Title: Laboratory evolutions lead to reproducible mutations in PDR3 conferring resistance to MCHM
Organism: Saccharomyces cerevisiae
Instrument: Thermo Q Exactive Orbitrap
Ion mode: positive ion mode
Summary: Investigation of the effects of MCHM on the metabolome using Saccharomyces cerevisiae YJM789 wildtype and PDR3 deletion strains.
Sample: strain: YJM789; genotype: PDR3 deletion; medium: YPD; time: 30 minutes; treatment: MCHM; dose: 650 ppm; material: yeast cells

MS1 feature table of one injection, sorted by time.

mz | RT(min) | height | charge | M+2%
339.164 | 1.75 | 1.3e6 | - | -
331.112 | 1.75 | 1.3e6 | - | -
294.155 | 1.75 | 1.2e6 | - | -
283.129 | 1.75 | 1.2e6 | - | -
341.182 | 1.75 | 9.5e5 | - | -
340.148 | 1.75 | 8.5e5 | - | -
378.133 | 1.75 | 6.4e5 | - | -
247.140 | 1.75 | 5.5e5 | - | -
387.224 | 1.75 | 5.1e5 | - | -
338.135 | 1.75 | 4.3e5 | - | -
312.153 | 1.75 | 3.9e5 | - | -
313.053 | 1.75 | 2.7e5 | - | -
373.208 | 1.75 | 1.5e5 | - | -
217.119 | 1.76 | 1.9e6 | - | -
198.088 | 1.76 | 1.7e6 | - | -
329.182 | 1.76 | 1.1e6 | - | -
64.018 | 1.76 | 8.3e5 | - | -
97.077 | 1.76 | 6.0e5 | - | -
351.164 | 1.76 | 4.7e5 | - | -
315.181 | 1.76 | 3.8e5 | - | -
302.171 | 1.76 | 3.8e5 | - | -
437.193 | 1.76 | 2.4e5 | - | -
425.215 | 1.76 | 2.1e5 | - | -
413.324 | 1.76 | 1.9e5 | - | -
329.157 | 1.76 | 1.5e5 | - | -
400.219 | 1.78 | 2.5e6 | 1 | -
233.104 | 1.78 | 2.3e6 | - | -
422.201 | 1.78 | 1.9e6 | - | -
245.114 | 1.78 | 1.6e6 | 1 | -
436.217 | 1.78 | 1.4e6 | - | -
203.114 | 1.78 | 1.2e6 | - | -
298.138 | 1.78 | 1.1e6 | - | -
604.307 | 1.78 | 1.1e6 | - | -
266.111 | 1.78 | 1.0e6 | - | -
341.267 | 1.78 | 8.9e5 | 1 | -
227.103 | 1.78 | 7.1e5 | - | -
281.111 | 1.78 | 7.0e5 | - | -
277.159 | 1.78 | 5.1e5 | - | -
369.298 | 1.78 | 3.4e5 | - | -
259.129 | 1.79 | 2.2e6 | - | -
